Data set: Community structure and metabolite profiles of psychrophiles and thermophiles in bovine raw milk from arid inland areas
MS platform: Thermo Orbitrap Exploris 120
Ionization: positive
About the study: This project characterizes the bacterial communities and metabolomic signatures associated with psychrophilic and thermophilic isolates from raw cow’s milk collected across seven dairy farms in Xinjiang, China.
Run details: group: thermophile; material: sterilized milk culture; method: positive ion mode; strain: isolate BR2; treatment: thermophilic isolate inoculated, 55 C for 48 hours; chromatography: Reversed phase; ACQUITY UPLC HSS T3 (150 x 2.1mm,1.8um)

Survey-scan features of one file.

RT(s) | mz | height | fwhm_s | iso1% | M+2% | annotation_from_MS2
23 | 130.9668 | 2.2e6 | 3 | - | - |
23 | 114.9718 | 1.9e6 | 7 | - | - |
23 | 113.9640 | 3.5e6 | 3 | - | - |
25 | 115.9644 | 8.7e5 | 11 | - | - |
26 | 113.9640 | 3.4e6 | 6 | 3 | 1 |
27 | 118.0866 | 6.1e5 | 3 | - | - |
29 | 118.0866 | 6.1e5 | 1 | - | - |
29 | 114.9718 | 1.7e6 | 7 | - | - |
32 | 113.9640 | 3.1e6 | 2 | - | - |
34 | 118.0866 | 6.0e5 | 1 | - | - |
36 | 113.9640 | 3.3e6 | 5 | 2 | - |
38 | 141.9590 | 2.3e6 | 17 | - | - |
38 | 244.9476 | 6.6e5 | 3 | - | - |
39 | 100.0114 | 9.1e5 | 4 | - | - |
39 | 125.9866 | 1.3e8 | 1 | - | - |
39 | 151.0357 | 2.1e7 | 2 | 3 | 1 |
39 | 123.0407 | 6.6e6 | 3 | 4 | 16 |
39 | 242.0005 | 5.0e6 | 3 | 25 | 30 |
39 | 223.9897 | 1.3e6 | 3 | - | - |
39 | 260.9252 | 1.3e6 | 5 | - | - |
39 | 247.8935 | 7.7e5 | 5 | - | - |
39 | 171.0063 | 7.4e5 | 4 | - | - |
39 | 144.9573 | 5.8e5 | 4 | - | - |
39 | 128.0196 | 1.7e7 | 2 | 3 | 14 |
39 | 152.0362 | 2.7e6 | 3 | 10 | 6 |
39 | 100.0247 | 2.4e6 | 3 | 14 | 18 |
39 | 265.0165 | 2.4e6 | 3 | 25 | 27 |
39 | 346.9098 | 2.2e6 | 3 | 12 | 13 |
39 | 111.0098 | 1.6e6 | 3 | - | - |
39 | 328.8990 | 1.0e6 | 3 | 17 | 16 |
39 | 169.0463 | 1.0e6 | 3 | - | - |
39 | 292.9264 | 5.8e5 | 3 | - | - |
39 | 243.9603 | 5.5e5 | 3 | - | - |
39 | 442.8781 | 5.3e5 | 3 | - | - |
40 | 143.9973 | 3.8e7 | 2 | 4 | 1 |
40 | 257.9781 | 1.3e7 | 3 | 15 | 15 |
40 | 110.0090 | 1.1e7 | 2 | 3 | 15 |
40 | 216.9513 | 7.4e6 | 3 | 12 | 14 |
40 | 234.9620 | 3.2e6 | 3 | 14 | 13 |
40 | 369.9258 | 2.1e6 | 3 | 22 | 18 |
40 | 136.0084 | 1.9e6 | 3 | - | - |
40 | 147.9902 | 1.0e6 | 3 | - | - |
40 | 141.0513 | 9.7e5 | 3 | 15 | 18 |
40 | 147.5165 | 7.7e5 | 3 | - | - |
40 | 124.0415 | 7.6e5 | 4 | - | - |
40 | 310.4326 | 6.3e5 | 2 | - | - |
40 | 185.9841 | 6.0e5 | 3 | - | - |
40 | 364.9202 | 5.2e5 | 3 | - | - |
40 | 167.0134 | 3.3e7 | 3 | 5 | 1 |
40 | 239.9675 | 2.7e7 | 3 | 14 | 14 |
40 | 151.0358 | 2.0e7 | 2 | 3 | 16 |
40 | 214.9183 | 1.6e7 | 3 | 3 | 2 |
40 | 102.0341 | 1.2e7 | 2 | - | - |
40 | 385.9034 | 4.5e6 | 3 | 8 | 6 |
40 | 127.0031 | 2.8e6 | 3 | - | - |
40 | 280.9941 | 2.6e6 | 3 | 19 | 14 |
40 | 458.8573 | 2.5e6 | 3 | 25 | 15 |
40 | 102.9705 | 2.5e6 | 3 | - | - |
40 | 129.0204 | 2.2e6 | 3 | - | - |
40 | 198.9406 | 2.1e6 | 3 | 12 | 17 |
40 | 431.3856 | 1.5e6 | 2 | 33 | - |
40 | 185.0240 | 1.3e6 | 3 | - | - |
40 | 274.9156 | 1.3e6 | 3 | - | - |
40 | 365.3896 | 1.2e6 | 2 | - | - |
40 | 366.4065 | 1.2e6 | 2 | 27 | - |
40 | 138.5112 | 1.2e6 | 3 | - | - |
40 | 102.5358 | 1.2e6 | 4 | - | - |
40 | 146.0303 | 1.2e6 | 4 | - | - |
40 | 479.3706 | 1.0e6 | 2 | 35 | - |
40 | 487.3594 | 9.9e5 | 2 | 39 | - |
40 | 236.9219 | 9.5e5 | 3 | - | - |
40 | 377.9144 | 9.5e5 | 2 | 24 | - |
40 | 430.3689 | 9.3e5 | 2 | - | - |
40 | 439.3742 | 9.2e5 | 3 | - | - |
40 | 422.3798 | 9.1e5 | 2 | 43 | - |
40 | 146.5000 | 9.1e5 | 3 | - | - |
40 | 357.4011 | 8.4e5 | 2 | 38 | - |
40 | 184.0287 | 7.6e5 | 4 | - | - |
40 | 143.0020 | 7.4e5 | 3 | - | - |
40 | 445.8269 | 6.1e5 | 4 | - | - |
40 | 115.4951 | 5.6e5 | 2 | - | - |
40 | 105.4924 | 5.5e5 | 1 | - | - |
40 | 386.9204 | 5.4e5 | 2 | 20 | - |
40 | 125.9866 | 1.5e8 | 2 | 3 | 1 |
40 | 255.9451 | 3.1e7 | 3 | 5 | 2 |
40 | 232.9290 | 2.2e7 | 3 | 3 | 2 |
40 | 110.0091 | 9.4e6 | 3 | - | - |
40 | 273.9558 | 6.1e6 | 3 | 6 | - |
40 | 250.9397 | 5.0e6 | 3 | 5 | 3 |
40 | 362.8875 | 5.0e6 | 3 | 6 | - |
40 | 344.8766 | 4.0e6 | 3 | - | - |
40 | 129.9795 | 3.5e6 | 3 | - | - |
40 | 134.9920 | 3.4e6 | 3 | - | - |
40 | 474.8348 | 2.9e6 | 3 | 10 | - |
40 | 374.3953 | 2.1e6 | 2 | 7 | 9 |
40 | 162.0079 | 1.7e6 | 4 | - | - |
40 | 259.9379 | 1.7e6 | 3 | - | - |
40 | 139.0183 | 1.6e6 | 4 | - | - |
40 | 320.9240 | 1.4e6 | 3 | 19 | - |
40 | 309.4162 | 1.4e6 | 3 | 22 | - |
40 | 383.4005 | 1.2e6 | 2 | - | - |
40 | 123.4840 | 1.1e6 | 2 | - | - |
40 | 380.8979 | 1.1e6 | 3 | - | - |
40 | 296.9719 | 1.1e6 | 3 | - | - |
40 | 375.4118 | 8.7e5 | 2 | - | - |
40 | 321.9405 | 8.2e5 | 2 | 35 | - |
40 | 218.9111 | 7.5e5 | 3 | - | - |
40 | 126.9838 | 7.2e5 | 3 | - | - |
40 | 492.8455 | 7.1e5 | 3 | - | - |
40 | 230.8907 | 6.3e5 | 4 | - | - |
40 | 504.3538 | 6.3e5 | 1 | - | - |
40 | 301.4273 | 6.1e5 | 3 | - | - |
40 | 190.9659 | 5.7e5 | 3 | - | - |
40 | 442.8947 | 5.6e5 | 2 | 34 | - |
40 | 552.3382 | 5.5e5 | 2 | - | - |
40 | 312.9352 | 5.4e5 | 3 | - | - |
40 | 423.3972 | 5.3e5 | 2 | 72 | - |
40 | 394.9085 | 5.2e5 | 3 | - | - |
40 | 271.9174 | 2.4e6 | 5 | - | - |
40 | 329.9295 | 1.4e6 | 3 | - | - |
40 | 318.4215 | 1.4e6 | 2 | - | - |
40 | 110.5418 | 1.1e6 | 4 | - | - |
40 | 248.9014 | 1.0e6 | 5 | - | - |
40 | 116.0023 | 6.4e5 | 4 | - | - |
40 | 117.9978 | 5.8e5 | 3 | - | - |
41 | 237.9092 | 8.8e5 | 5 | - | - |
41 | 300.4104 | 7.1e5 | 2 | - | - |
42 | 265.9042 | 1.4e6 | 5 | - | - |
42 | 225.9123 | 7.9e5 | 5 | - | - |
42 | 243.9228 | 7.4e5 | 5 | - | - |
43 | 480.8518 | 6.3e5 | 1 | - | - |
43 | 412.8643 | 6.1e5 | 1 | - | - |
43 | 350.8936 | 2.3e6 | 1 | 6 | 4 |
43 | 282.9059 | 2.0e6 | 1 | - | - |
43 | 418.8812 | 1.9e6 | 1 | 6 | - |
43 | 152.9476 | 1.9e6 | 2 | - | - |
43 | 486.8688 | 1.5e6 | 1 | - | - |
43 | 334.9161 | 5.6e5 | 2 | - | - |
43 | 402.9036 | 5.3e5 | 1 | - | - |
43 | 288.9228 | 9.9e6 | 2 | 5 | 2 |
43 | 220.9353 | 4.5e6 | 2 | 4 | - |
43 | 356.9106 | 4.3e6 | 2 | 6 | - |
43 | 424.8982 | 4.3e6 | 2 | 6 | - |
43 | 492.8858 | 3.3e6 | 2 | 8 | 4 |
43 | 554.8565 | 1.1e6 | 1 | 11 | 8 |
43 | 272.9451 | 1.0e6 | 2 | 11 | - |
43 | 622.8441 | 9.4e5 | 2 | - | - |
43 | 690.8312 | 8.5e5 | 1 | 11 | 12 |
43 | 758.8190 | 7.1e5 | 1 | - | - |
43 | 408.9206 | 7.0e5 | 2 | 14 | 14 |
43 | 826.8066 | 5.4e5 | 1 | - | - |
43 | 340.9329 | 5.3e5 | 2 | - | - |
44 | 560.8733 | 2.7e6 | 2 | 9 | - |
44 | 628.8610 | 2.3e6 | 2 | 12 | - |
44 | 696.8483 | 2.0e6 | 2 | 13 | 5 |
44 | 764.8357 | 1.7e6 | 2 | 14 | 7 |
44 | 832.8235 | 1.5e6 | 1 | 16 | 7 |
44 | 900.8115 | 1.1e6 | 1 | 20 | - |
44 | 968.7994 | 9.0e5 | 1 | 19 | - |
44 | 301.1419 | 8.9e5 | 6 | - | - |
44 | 767.8442 | 6.8e5 | 1 | - | - |
44 | 699.8567 | 6.7e5 | 1 | - | - |
44 | 801.8379 | 5.4e5 | 1 | - | - |
44 | 733.8505 | 5.2e5 | 1 | - | - |
44 | 226.9522 | 2.7e7 | 2 | 4 | 1 |
44 | 430.9150 | 8.7e6 | 2 | 7 | 3 |
44 | 362.9276 | 7.5e6 | 2 | 6 | 2 |
44 | 158.9647 | 6.8e6 | 2 | - | - |
44 | 498.9027 | 5.8e6 | 2 | 8 | 3 |
44 | 566.8903 | 5.5e6 | 2 | 9 | 4 |
44 | 634.8779 | 4.9e6 | 2 | 9 | 4 |
44 | 702.8652 | 4.2e6 | 2 | 13 | 5 |
44 | 770.8528 | 3.5e6 | 2 | 12 | 4 |
44 | 838.8407 | 2.9e6 | 2 | 15 | 6 |
44 | 242.9261 | 2.4e6 | 2 | 5 | 6 |
44 | 906.8286 | 2.1e6 | 2 | 16 | - |
44 | 294.9398 | 2.0e6 | 2 | 4 | - |
44 | 974.8169 | 1.5e6 | 1 | 15 | - |
44 | 304.8957 | 1.4e6 | 3 | 6 | 29 |
44 | 736.8590 | 8.2e5 | 1 | - | - |
44 | 668.8715 | 6.8e5 | 1 | - | - |
44 | 804.8472 | 6.8e5 | 1 | 13 | - |
44 | 508.8586 | 6.3e5 | 2 | 10 | 29 |
44 | 372.8834 | 5.3e5 | 3 | - | - |
44 | 903.8200 | 5.3e5 | 1 | 20 | - |
44 | 446.8890 | 1.1e6 | 2 | - | - |
44 | 378.9015 | 9.1e5 | 2 | - | - |
44 | 440.8710 | 7.8e5 | 2 | - | - |
44 | 514.8766 | 7.2e5 | 2 | - | - |
44 | 582.8642 | 6.8e5 | 2 | - | - |
44 | 650.8519 | 5.9e5 | 2 | - | - |
44 | 718.8393 | 5.5e5 | 2 | 20 | - |
45 | 167.0741 | 1.8e6 | 3 | 7 | 5 |
45 | 919.2536 | 6.6e5 | 2 | 31 | - |
45 | 134.1179 | 6.5e5 | 3 | - | - |
45 | 873.2474 | 5.3e5 | 1 | 36 | - |
46 | 515.1458 | 2.0e6 | 2 | 42 | - |
46 | 757.2001 | 1.4e6 | 2 | 30 | - |
46 | 140.0686 | 1.1e6 | 4 | - | - |
46 | 851.2657 | 2.1e7 | 2 | 35 | 11 |
46 | 434.1192 | 4.3e6 | 3 | 35 | - |
46 | 104.1072 | 2.6e6 | 2 | 5 | - |
46 | 523.1321 | 1.2e6 | 3 | 51 | - |
46 | 867.2370 | 1.0e6 | 2 | 30 | 14 |
46 | 246.1107 | 6.6e5 | 3 | - | - |
46 | 596.1735 | 6.1e5 | 2 | 69 | - |
46 | 689.2123 | 5.9e7 | 2 | 27 | 8 |
46 | 158.9617 | 3.2e6 | 3 | 4 | - |
46 | 442.1054 | 2.9e6 | 3 | 39 | - |
46 | 272.0660 | 2.7e6 | 2 | 18 | - |
46 | 705.1852 | 2.4e6 | 2 | 27 | 15 |
46 | 848.2573 | 8.9e5 | 3 | 27 | - |
46 | 426.1305 | 7.2e5 | 3 | 50 | - |
46 | 856.2427 | 6.6e5 | 3 | 61 | - |
46 | 353.0927 | 7.0e6 | 3 | 28 | - |
46 | 439.1433 | 6.8e6 | 2 | 17 | 3 |
46 | 846.3104 | 1.5e6 | 3 | - | - |
46 | 767.2305 | 1.3e6 | 3 | 58 | - |
46 | 443.1063 | 1.3e6 | 3 | 35 | - |
46 | 113.9639 | 1.3e6 | 3 | - | - |
46 | 720.1422 | 1.1e6 | 4 | 74 | 22 |
46 | 345.1039 | 1.1e6 | 3 | 43 | - |
46 | 882.1956 | 8.7e5 | 3 | 61 | 21 |
47 | 361.0790 | 5.2e6 | 3 | 32 | - |
47 | 686.2046 | 1.9e6 | 3 | 45 | - |
47 | 362.0798 | 1.8e6 | 3 | 34 | - |
47 | 543.1336 | 1.5e6 | 3 | 21 | 11 |
47 | 775.2167 | 1.1e6 | 3 | 55 | - |
47 | 363.0773 | 6.0e5 | 3 | 36 | - |
47 | 527.1596 | 3.5e7 | 3 | 21 | 6 |
47 | 684.2574 | 4.3e6 | 3 | 29 | 8 |
47 | 558.0892 | 3.2e6 | 3 | 32 | 8 |
47 | 605.1785 | 2.0e6 | 3 | 55 | - |
47 | 694.1901 | 1.6e6 | 3 | 66 | - |
47 | 266.0754 | 6.7e5 | 2 | - | - |
47 | 613.1640 | 1.9e6 | 2 | 47 | - |
47 | 139.5313 | 1.4e6 | 2 | - | - |
47 | 337.1115 | 1.0e6 | 2 | 12 | - |
48 | 365.1064 | 3.2e7 | 2 | 13 | 3 |
48 | 140.0686 | 2.3e7 | 1 | - | - |
48 | 522.2043 | 4.4e6 | 3 | 21 | 6 |
48 | 362.0981 | 4.1e6 | 2 | 25 | - |
48 | 482.1857 | 2.5e6 | 1 | 18 | - |
48 | 280.0522 | 2.5e6 | 3 | 22 | - |
48 | 145.0499 | 2.4e6 | 3 | 9 | - |
48 | 532.1373 | 2.3e6 | 2 | 43 | - |
48 | 524.1521 | 2.1e6 | 2 | 50 | - |
48 | 396.0360 | 2.0e6 | 3 | 27 | - |
48 | 443.1247 | 1.6e6 | 2 | 41 | - |
48 | 233.9828 | 1.6e6 | 3 | - | - |
48 | 275.9935 | 1.3e6 | 3 | - | - |
48 | 113.9639 | 1.2e6 | 2 | - | - |
48 | 156.0426 | 1.1e6 | 1 | - | - |
48 | 151.0393 | 8.9e5 | 3 | - | - |
48 | 281.0526 | 8.6e5 | 3 | - | - |
48 | 293.0641 | 7.6e5 | 2 | - | - |
48 | 307.1021 | 7.2e5 | 3 | 17 | - |
48 | 784.2221 | 6.9e5 | 1 | 59 | - |
48 | 150.0203 | 6.7e5 | 2 | - | - |
48 | 138.5122 | 6.5e5 | 2 | - | - |
48 | 405.0519 | 5.9e5 | 3 | 24 | - |
48 | 250.0806 | 5.8e5 | 1 | - | - |
48 | 354.1092 | 5.4e5 | 2 | 35 | - |
48 | 203.0532 | 1.6e7 | 2 | 7 | 1 |
48 | 277.0902 | 8.4e6 | 2 | 9 | 2 |
48 | 290.0767 | 7.9e6 | 2 | 22 | - |
48 | 200.0447 | 5.8e6 | 2 | 13 | - |
48 | 281.0713 | 4.2e6 | 2 | 25 | - |
48 | 370.0841 | 3.4e6 | 2 | 30 | - |
48 | 294.0041 | 3.3e6 | 2 | 9 | - |
48 | 451.1108 | 1.9e6 | 2 | 32 | - |
48 | 381.0805 | 1.8e6 | 3 | 16 | 10 |
48 | 371.1032 | 1.6e6 | 2 | 29 | - |
48 | 208.0308 | 1.4e6 | 2 | 17 | - |
48 | 335.0960 | 1.2e6 | 2 | 9 | - |
48 | 371.0852 | 1.1e6 | 2 | 29 | - |
48 | 576.1000 | 1.1e6 | 2 | 29 | 10 |
48 | 130.5260 | 9.9e5 | 3 | - | - |
48 | 191.0393 | 9.2e5 | 3 | 13 | - |
48 | 219.5389 | 9.0e5 | 2 | - | - |
48 | 282.0878 | 8.9e5 | 2 | 44 | - |
48 | 452.1116 | 8.3e5 | 2 | 31 | - |
48 | 233.0638 | 7.9e5 | 2 | - | - |
48 | 379.0896 | 7.6e5 | 2 | 34 | - |
48 | 299.0632 | 7.6e5 | 2 | - | - |
48 | 342.1404 | 7.6e5 | 3 | 13 | - |
48 | 703.1959 | 7.5e5 | 2 | 54 | - |
48 | 280.9964 | 7.5e5 | 2 | - | - |
48 | 192.0559 | 6.8e5 | 2 | 26 | - |
48 | 160.0258 | 6.1e5 | 2 | - | - |
48 | 900.2067 | 5.6e5 | 2 | 56 | - |
48 | 325.1139 | 7.8e6 | 3 | 14 | 3 |
48 | 414.0467 | 5.3e6 | 2 | 18 | 4 |
48 | 324.0148 | 3.9e6 | 2 | 12 | - |
48 | 289.0576 | 3.3e6 | 2 | 24 | - |
48 | 127.0393 | 2.2e6 | 3 | 8 | - |
48 | 298.0629 | 1.9e6 | 1 | 20 | - |
48 | 289.0927 | 1.5e6 | 3 | 18 | - |
48 | 163.0605 | 1.1e6 | 3 | 11 | - |
48 | 385.0932 | 1.1e6 | 2 | 11 | - |
48 | 199.0255 | 1.1e6 | 2 | 19 | - |
48 | 290.0593 | 1.0e6 | 2 | 27 | - |
48 | 343.1245 | 1.0e6 | 3 | 11 | - |
48 | 271.0821 | 8.7e5 | 3 | 20 | 84 | C12H15O7+
48 | 209.0311 | 6.7e5 | 2 | - | - |
48 | 275.0096 | 5.5e5 | 3 | - | - |
48 | 118.0866 | 4.3e7 | 2 | 6 | - |
48 | 136.0622 | 6.1e6 | 3 | 6 | - |
48 | 360.1512 | 5.9e6 | 3 | 14 | 3 |
48 | 235.1659 | 1.1e6 | 1 | - | - |
48 | 112.0508 | 9.9e5 | 2 | - | - |
48 | 116.0710 | 9.6e5 | 3 | 7 | 25 |
48 | 255.1083 | 5.8e5 | 2 | - | - |
49 | 204.0872 | 1.2e6 | 4 | - | - | C8H14NO5+
49 | 433.0208 | 8.1e5 | 2 | 14 | 41 |
49 | 270.9677 | 6.2e5 | 3 | - | - |
49 | 152.0571 | 9.1e5 | 3 | 6 | - |
49 | 265.0240 | 6.7e5 | 4 | - | - |
50 | 321.1166 | 5.3e5 | 3 | - | - |
50 | 224.1289 | 3.0e6 | 3 | 13 | - | C12H18NO3+
50 | 247.0798 | 6.2e5 | 2 | 8 | - |
51 | 192.1601 | 4.7e6 | 2 | 9 | - | Triisopropanolamine, C9H21NO3 [M+H]+
51 | 384.7733 | 7.6e5 | 2 | 47 | - |
51 | 131.9302 | 6.9e5 | 9 | 4 | - |
52 | 485.3598 | 1.2e6 | 2 | 30 | 5 | C26H49N2O6+
52 | 113.0348 | 1.1e6 | 1 | - | - |
52 | 202.1808 | 7.9e7 | 3 | 12 | 1 | C11H24NO2+
52 | 246.2072 | 5.3e6 | 2 | 14 | 2 | C13H28NO3+
52 | 243.1836 | 4.1e6 | 3 | 26 | - |
52 | 521.3367 | 2.2e6 | 2 | 26 | 34 |
52 | 158.1544 | 1.6e6 | 2 | 10 | - |
52 | 221.1705 | 9.8e5 | 2 | 30 | - |
52 | 256.8513 | 8.0e5 | 2 | 46 | - |
52 | 265.1968 | 6.1e5 | 2 | 29 | - |
52 | 439.3310 | 5.4e5 | 1 | 20 | 44 |
52 | 113.0349 | 1.3e6 | 1 | 5 | - |
52 | 137.0462 | 9.3e5 | 2 | 7 | - |
53 | 275.1111 | 1.7e6 | 3 | 11 | - |
53 | 194.1182 | 1.0e6 | 5 | 13 | - | C11H16NO2+
53 | 132.1023 | 9.8e5 | 3 | 7 | - | C6H14NO2+
53 | 113.9640 | 6.0e5 | 2 | - | - |
53 | 302.1972 | 9.8e5 | 3 | 19 | - |
53 | 172.9570 | 1.7e6 | 10 | - | - |
56 | 113.9640 | 1.3e6 | 4 | - | - |
59 | 113.9640 | 2.1e6 | 3 | - | - |
59 | 110.0203 | 8.2e5 | 5 | - | - |
60 | 111.0205 | 7.6e5 | 11 | - | - |
60 | 172.9775 | 3.8e6 | 17 | 4 | - |
60 | 113.9640 | 2.2e6 | 1 | - | - |
60 | 137.9879 | 6.4e5 | 24 | - | - |
60 | 100.5102 | 5.7e5 | 2 | - | - |
62 | 100.5102 | 5.5e5 | 5 | - | - |
62 | 182.0297 | 6.3e5 | 7 | 5 | 9 |
65 | 224.1289 | 1.8e6 | 6 | 14 | 1 | C12H18NO3+
65 | 126.9720 | 6.7e5 | 18 | - | - |
66 | 113.9640 | 2.3e6 | 1 | 3 | 1 |
67 | 182.9857 | 8.9e5 | 199 | 6 | 29 |
67 | 159.9695 | 6.3e5 | 137 | - | - |
67 | 141.9590 | 1.8e6 | 104 | 4 | 6 |
67 | 114.9718 | 7.2e5 | 46 | 4 | - |
68 | 132.1023 | 8.0e6 | 1 | 7 | 1 | C6H14NO2+
68 | 202.1809 | 1.4e7 | 2 | 12 | 1 | 4-Hydroxy-1-(2-hydroxyethyl)-2,2,6,6-tetramethylpiperidine, C11H23NO2 [M+H]+
68 | 275.1111 | 3.1e6 | 2 | 12 | 2 |
68 | 246.2072 | 3.0e6 | 2 | 15 | 1 | C13H28NO3+
68 | 194.1182 | 1.9e6 | 2 | 12 | - |
68 | 137.0462 | 1.7e6 | 2 | 5 | 5 |
68 | 152.0572 | 1.4e6 | 2 | 6 | - |
68 | 485.3601 | 1.3e6 | 2 | 31 | 6 | C26H49N2O6+
68 | 273.0955 | 1.1e6 | 2 | 11 | - |
68 | 253.1291 | 8.8e5 | 2 | 12 | - | C10H21O7+
68 | 284.0999 | 7.4e5 | 2 | 14 | 5 | C10H14N5O5+
68 | 268.1050 | 6.0e5 | 2 | 10 | - |
68 | 124.0397 | 5.8e5 | 2 | 10 | - |
68 | 243.1837 | 3.4e6 | 2 | 27 | - |
68 | 182.0818 | 5.7e5 | 2 | 14 | - |
69 | 113.0349 | 9.9e5 | 3 | 5 | - |
71 | 181.0267 | 9.3e5 | 3 | - | - |
72 | 111.0208 | 5.5e5 | 1 | - | - |
72 | 118.0866 | 1.0e6 | 58 | - | - |
73 | 270.0959 | 1.6e6 | 3 | 12 | 2 |
73 | 265.1404 | 6.4e5 | 3 | 12 | - |
73 | 113.9641 | 2.2e6 | 6 | - | - |
74 | 116.0168 | 5.2e5 | 3 | - | - |
77 | 195.1233 | 7.8e5 | 3 | 9 | - |
78 | 120.0811 | 7.4e5 | 3 | 10 | - | C8H10N+
78 | 166.0868 | 2.4e6 | 3 | 9 | - | C9H12NO2+
79 | 186.9568 | 1.1e6 | 154 | - | - |
81 | 158.0033 | 5.5e5 | 180 | - | - |
81 | 243.1836 | 7.3e6 | 4 | 29 | - |
81 | 485.3600 | 5.4e5 | 4 | 32 | 6 | C26H49N2O6+
82 | 158.9618 | 3.8e6 | 149 | 3 | - |
82 | 113.9640 | 2.2e6 | 8 | - | - |
82 | 302.1972 | 1.7e6 | 3 | 16 | 2 | C15H28NO5+
82 | 110.0203 | 8.9e5 | 42 | - | - |
82 | 111.0205 | 6.4e5 | 41 | - | - |
83 | 130.9668 | 5.6e5 | 61 | - | - |
84 | 113.9640 | 2.1e6 | 3 | - | - |
86 | 113.9640 | 2.1e6 | 2 | - | - |
87 | 176.9724 | 6.2e5 | 148 | - | - |
88 | 113.9640 | 2.1e6 | 9 | - | - |
